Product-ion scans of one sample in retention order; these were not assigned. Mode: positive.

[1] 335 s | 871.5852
677.5609 100
871.5795 56
184.0727 16
813.5932 7
689.5560 3
811.5262 3
637.5177 2

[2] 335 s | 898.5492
704.5201 100
898.5475 23
184.0730 13

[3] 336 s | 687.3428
546.4579 100
575.5059 17
545.4485 13
184.0733 13
683.5527 4
133.0885 3
177.1135 3
192.1816 2

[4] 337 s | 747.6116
689.5581 100
184.0731 34
747.6037 21

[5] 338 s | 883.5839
689.5588 100
184.0733 21

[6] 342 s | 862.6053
804.5526 100
862.6066 26
184.0736 12
602.5222 8

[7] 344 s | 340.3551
340.3582 100
60.0468 2
57.0727 1
159.0016 1
200.2374 1

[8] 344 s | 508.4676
490.4607 100
262.2525 72
508.4740 20
236.2361 11
280.2619 10
472.4497 6
250.2552 5
264.2682 4
254.2467 2

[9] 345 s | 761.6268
184.0733 100
620.5312 53
703.5712 35
576.5060 34
185.0764 14
602.5162 13
743.5244 8
621.4871 7
620.4658 7
589.5183 6
340.2950 5
619.5113 3
339.2919 3
575.5002 3

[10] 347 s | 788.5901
730.5363 100
788.5906 25
184.0739 18
603.5289 3

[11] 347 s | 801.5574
743.5413 100
783.5699 81
219.1755 79
184.0734 75
365.3049 68
339.2901 66
616.5325 38
730.5453 16
185.0768 12
781.5583 9
660.5232 9
784.5453 9
784.5190 7
629.5318 7
602.5201 6
780.5590 6
615.5342 6
367.3331 6
614.5379 5
714.4393 4
497.3470 4
742.5282 4
265.2604 4
626.5285 3
784.6547 3
195.0383 3
601.5299 3
731.5569 3
731.5412 3
566.3541 3
629.5524 3
601.5062 3
186.0755 3
367.3170 3
769.5571 3

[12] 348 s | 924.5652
730.5360 100
924.5658 21
184.0741 11

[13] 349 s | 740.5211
740.5174 100
599.4933 25
681.4440 12
557.4514 10
551.5006 5
732.5444 5
731.5344 4
184.0724 3
535.4719 3
598.4902 3
597.4841 2
146.9804 2
730.5296 1
733.5579 1
311.2571 1
312.2606 1
313.2764 1
730.5622 1
185.0764 1
738.1393 1
597.5121 1
313.2582 1

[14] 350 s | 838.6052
780.5512 100
653.5397 63
184.0733 14
652.5333 11
651.5316 6

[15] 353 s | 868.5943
591.5318 100
851.5641 18
868.5952 18
781.5605 5
391.3185 4
363.2904 4
377.3067 3
184.0717 3
780.5595 2

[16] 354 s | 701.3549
184.0726 100
560.4764 73
559.4670 11
300.2579 6
250.2587 3
560.5245 3
286.2483 2
285.2419 2
125.0006 2

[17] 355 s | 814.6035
756.5510 100
629.5391 42
184.0726 16
628.5359 8
627.5333 6
673.5095 5
342.3055 2

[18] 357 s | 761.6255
703.5732 100
184.0730 31

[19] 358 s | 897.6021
703.5731 100
184.0730 21
897.6013 18

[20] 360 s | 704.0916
184.0732 100
185.0758 11
125.0000 7
685.5617 4
86.0974 3
686.5664 2

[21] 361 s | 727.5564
586.4893 100
668.4870 10
585.4855 7
544.4952 6
311.2569 5
312.2604 4

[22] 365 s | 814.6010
756.5525 100
629.5457 32
184.0739 17
673.5175 3
628.5401 2

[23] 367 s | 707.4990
184.0737 100
185.0767 44
578.5223 20
705.2792 10
125.0005 8
86.0978 4
186.0775 2

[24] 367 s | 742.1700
601.5117 100
600.5081 78
184.0732 62
728.5294 39
599.5026 28
724.5626 20
733.5487 18
729.5427 14
724.5963 14
732.5500 13
559.4510 13
733.5706 12
725.5720 11
682.4619 11
683.4547 10
719.4928 10
562.5166 8
727.5742 8
573.4878 7
559.5589 7
729.5980 7
728.5547 7
706.5552 7
262.2585 7
706.5176 5
692.4976 5
669.4321 5
668.4804 5
586.4783 5
544.5062 5
532.5129 5
724.5195 4
695.4329 4
627.5258 4
597.4830 4
568.5083 4

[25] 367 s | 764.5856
623.5004 100
706.5375 34
339.2897 11
184.0737 8
337.2746 4

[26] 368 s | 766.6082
625.5096 100
708.5459 14
624.5065 13
623.5009 11
707.4601 5
583.4706 5
339.2905 4
340.2948 4
184.0736 3
341.2974 2

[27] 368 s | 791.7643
733.5562 100
370.3553 19
369.3517 19
184.0735 17
732.5524 8
404.3880 6
405.3925 6
185.0763 2

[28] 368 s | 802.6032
744.5520 100
802.5969 56
184.0739 21
617.5513 5

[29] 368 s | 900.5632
706.5381 100
900.5671 23
184.0735 15
732.5534 3

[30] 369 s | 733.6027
184.0732 100
185.0760 43
731.2060 14
125.0003 8
184.9628 4
86.0978 4
497.3398 2
550.4915 2

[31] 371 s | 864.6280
806.5647 100
864.6216 27
540.5309 14
184.0728 12
522.5226 6

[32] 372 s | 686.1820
686.1840 100
355.0695 87
371.1030 51
281.0511 38
429.0875 21
223.0646 18
297.0784 11
266.9955 7
207.0328 6
431.0920 4
225.0417 4
223.0787 4
373.0885 3
341.0233 3
643.4420 3
299.0625 3
265.0168 3
364.2998 2

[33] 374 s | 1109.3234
732.5508 100
754.5357 64
1109.3148 18
720.5505 15
733.5579 13
184.0734 9
755.5353 4
695.4688 4
721.5540 3
706.5931 3
695.4435 2
755.5619 2

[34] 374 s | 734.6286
184.0729 100
185.0758 59
186.0774 33
732.2039 12
124.9996 7
86.0975 3
605.5392 2

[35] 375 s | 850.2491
850.2465 100
355.0697 45
371.1011 32
445.1202 21
429.0866 17
815.2095 15
341.0168 13
281.0510 11
503.1069 6
266.9983 5
519.1396 5
297.0805 4
223.0637 4
415.0361 2
184.0723 2
733.5651 2
577.1210 2
221.0846 2
593.1592 2
665.5453 2
359.0309 1
207.0295 1
285.0082 1
616.5342 1
389.1099 1
147.0634 1

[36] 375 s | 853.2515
853.2476 100
357.0659 15
818.2094 15
356.0698 14
355.0714 11
372.1046 10
373.1036 9
358.0714 9
431.0832 9
371.0992 9
447.1163 7
430.0838 7
374.1013 6
429.0885 6
281.0504 5
432.0814 5
343.0206 5
794.5684 5
283.0511 4
341.0167 4
266.9948 4
448.1107 4
446.1326 4
223.0645 4
795.5776 4
654.5450 4
282.0517 4
342.0202 4
668.5637 3
445.1195 3
505.1119 3
446.1097 3
184.0727 2
653.5420 2
506.1253 2
504.1146 2

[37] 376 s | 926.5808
732.5513 100
926.5788 22
184.0728 12

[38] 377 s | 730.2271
184.0733 100
589.5083 26
588.5081 10
712.5707 9
727.5687 9
185.0761 6
550.5164 4
721.5668 3
720.5558 3
532.5021 3
668.4915 3
587.4971 3
722.5633 2
721.5457 2

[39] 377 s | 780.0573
184.0729 100
759.5723 86
758.5660 76
760.5696 34
597.4821 23
721.4732 20
721.5634 15
721.4956 10
185.0785 7
575.5120 5
734.5524 5
732.5618 5
575.4936 4
733.5404 4
476.3268 4
720.5652 4
722.5612 3
755.5511 3
732.5422 3
439.2217 3
522.3640 3
186.0809 3
760.6367 2
758.6237 2

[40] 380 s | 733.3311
184.0735 100
185.0761 33
731.2094 11
125.0005 9
184.9636 7
86.0979 4
497.3424 3
184.8508 3
496.3426 2

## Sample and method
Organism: Homo sapiens
Strain: HepG2
Material: cultured liver cells
Method: positive mode QTOF
Dataset: Metabolomics Workbench ST000665 - GNPS - Nonalcoholic fatty liver disease (NAFLD) Studies
MassIVE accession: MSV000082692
